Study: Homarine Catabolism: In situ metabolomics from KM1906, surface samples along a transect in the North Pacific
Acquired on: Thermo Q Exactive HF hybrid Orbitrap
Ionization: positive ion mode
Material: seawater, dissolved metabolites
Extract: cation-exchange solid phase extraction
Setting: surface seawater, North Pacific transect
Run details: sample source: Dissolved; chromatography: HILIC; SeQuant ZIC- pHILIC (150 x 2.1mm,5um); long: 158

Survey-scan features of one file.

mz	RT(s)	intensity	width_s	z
72.045	107	4.9e4	7	-
135.081	107	4.7e4	17	-
229.202	107	4.0e4	4	-
227.128	107	4.0e4	20	-
182.081	107	3.6e4	9	-
203.139	107	3.5e4	7	-
121.065	107	3.1e4	9	-
193.107	107	3.0e4	4	-
172.146	108	7.5e4	8	-
164.107	108	6.6e4	12	-
218.175	108	6.2e4	9	-
105.045	108	4.3e4	11	-
708.512	108	4.1e4	35	-
153.127	108	4.0e4	24	-
165.128	108	3.9e4	19	-
71.050	108	3.7e4	23	-
110.060	108	2.8e4	4	-
290.196	109	6.1e4	13	-
355.233	109	5.2e4	9	-
239.212	109	5.2e4	11	-
221.074	109	4.9e4	8	-
242.223	109	4.6e4	10	-
290.233	109	4.4e4	14	-
201.112	109	4.3e4	4	-
147.080	109	4.1e4	9	-
222.149	109	4.1e4	26	-
184.302	109	3.7e4	8	-
264.160	109	3.3e4	11	-
99.081	109	2.8e4	6	-
314.196	109	2.5e4	7	-
98.061	109	2.5e4	12	-
274.201	109	1.0e5	15	-
150.091	109	9.7e4	11	-
88.113	109	9.0e4	176	-
168.138	109	8.9e4	19	-
154.123	109	8.3e4	18	-
136.112	109	6.8e4	11	-
372.260	109	4.6e4	6	-
178.086	109	3.6e4	8	-
127.087	109	2.8e4	23	-
176.107	110	8.6e4	12	-
311.206	110	7.5e4	10	-
286.157	110	7.5e4	11	-
381.348	110	7.4e4	7	-
226.144	110	7.4e4	30	-
204.123	110	5.8e4	15	-
224.149	110	5.4e4	13	-
243.055	110	3.6e4	17	-
82.066	110	3.5e4	24	-
300.169	110	3.5e4	6	-
174.149	110	3.3e4	17	-
369.135	111	7.9e4	30	-
121.101	111	7.5e4	29	-
93.070	111	6.9e4	13	-
194.139	111	6.7e4	14	-
166.123	111	6.2e4	13	-
184.821	111	5.1e4	9	-
183.522	111	4.8e4	7	-
331.215	111	4.2e4	11	-
139.018	111	4.2e4	21	-
133.084	111	3.9e4	6	-
204.160	111	3.8e4	15	-
354.099	111	3.6e4	14	-
475.297	111	2.3e4	19	-
140.107	112	1.0e5	31	-
223.154	112	9.8e4	8	-
228.196	112	7.5e4	88	-
222.091	112	7.3e4	14	-
186.149	112	6.4e4	25	-
165.102	112	6.2e4	7	-
170.154	112	4.4e4	26	-
134.097	112	3.9e4	19	-
175.133	112	3.9e4	7	-
254.175	112	3.7e4	24	-
151.097	112	3.7e4	10	-
183.149	112	3.4e4	26	-
335.978	112	3.0e4	17	-
304.176	112	3.0e4	9	-
84.057	112	2.6e4	7	-
103.076	113	5.0e4	9	-
324.217	113	4.2e4	27	-
117.111	113	3.8e4	6	-
353.936	113	3.4e4	9	-
144.928	113	3.3e4	14	-
179.118	113	3.1e4	19	-
101.108	113	3.0e4	8	-
157.122	113	2.9e4	12	-
107.061	113	2.9e4	16	-
304.248	113	2.3e4	7	-
240.066	114	8.2e4	10	-
159.113	114	7.9e4	6	-
348.248	114	6.5e4	8	-
302.185	114	5.4e4	9	-
327.201	114	4.6e4	7	-
127.076	114	4.1e4	39	-
83.050	114	3.4e4	11	-
215.176	114	2.9e4	13	-
267.180	115	9.3e4	6	-
158.060	115	8.8e4	9	-
91.030	115	6.7e4	124	-
108.081	115	5.3e4	26	-
278.081	115	4.6e4	11	-
318.028	115	3.9e4	14	-
186.197	115	3.6e4	17	-
324.167	115	3.0e4	8	-
343.214	115	3.0e4	10	-
122.060	115	2.9e4	5	-
138.055	115	2.7e4	13	-
62.982	116	8.4e4	22	-
116.071	116	6.6e4	7	-
345.169	116	6.0e4	9	-
121.029	117	6.9e4	7	-
298.157	117	6.0e4	12	-
346.174	117	3.9e4	13	-
125.060	118	9.9e4	6	-
168.102	118	9.1e4	13	-
220.097	118	7.5e4	9	-
284.140	118	7.2e4	10	-
229.155	118	6.4e4	10	-
293.149	118	2.9e4	6	-
256.059	118	2.5e4	7	-
191.164	118	2.3e4	5	-
209.139	119	5.1e4	6	-
224.186	119	3.6e4	6	-
192.160	119	3.5e4	6	-
178.108	119	2.7e4	4	-
125.096	120	9.8e4	10	-
121.086	120	8.7e4	6	-
343.296	120	6.1e4	36	-
250.053	120	6.0e4	8	-
225.110	120	5.2e4	7	-
168.066	120	5.0e4	7	-
315.149	120	4.7e4	8	-
354.051	120	3.3e4	24	-
276.217	120	2.4e4	6	-
203.139	120	2.1e4	4	-
192.066	120	5.3e4	6	-
199.144	120	3.7e4	19	-
264.102	120	3.3e4	8	-
256.264	120	3.2e4	19	-
234.185	120	2.9e4	19	-
165.048	120	2.3e4	6	-
131.086	120	2.3e4	7	-
220.154	121	7.2e4	8	-
279.134	121	4.6e4	8	-
185.165	121	3.8e4	11	-
243.171	121	3.2e4	11	-
284.206	121	2.9e4	7	-
150.085	121	2.7e4	6	-
88.096	121	2.6e4	14	-
208.087	121	2.5e4	6	-
88.051	121	1.9e4	9	-
85.065	122	5.2e4	12	-
336.326	122	4.2e4	123	-
160.133	122	4.1e4	28	-
105.045	122	3.9e4	7	-
183.055	122	3.8e4	10	-
174.091	122	2.4e4	10	-
66.035	122	2.0e4	9	-
168.110	123	4.2e4	8	-
212.033	123	2.6e4	6	-
277.061	124	8.8e4	7	-
257.153	124	4.4e4	23	-
498.402	124	3.7e4	11	-
112.051	124	2.5e4	6	-
106.066	124	2.3e4	5	-
470.371	125	8.8e4	13	-
181.134	125	3.8e4	12	-
217.061	125	3.4e4	9	-
177.102	125	2.5e4	19	-
113.060	125	2.3e4	13	-
312.041	125	2.3e4	9	-
244.986	126	9.9e4	9	-
127.039	126	8.9e4	6	-
329.280	126	2.9e4	15	-
292.212	126	2.4e4	6	-
214.180	126	2.3e4	13	-
289.122	127	9.2e4	6	-
274.213	127	7.9e4	6	-
490.058	127	5.6e4	8	-
312.229	127	3.6e4	11	-
189.066	127	3.5e4	4	-
193.134	127	3.4e4	28	-
158.071	127	3.1e4	7	-
252.144	127	3.0e4	4	-
72.045	127	1.8e4	6	-
182.139	128	7.3e4	6	-
177.112	128	5.8e4	5	-
235.075	128	4.8e4	4	-
278.196	128	3.3e4	6	-
105.045	128	2.9e4	8	-
126.128	128	2.7e4	8	-
199.169	128	2.6e4	8	-
131.163	128	2.6e4	8	-
166.050	128	2.4e4	7	-
314.148	128	2.0e4	12	-
134.060	129	9.8e4	7	-
143.118	129	8.7e4	6	-
452.116	129	5.3e4	4	-
208.133	129	5.0e4	15	-
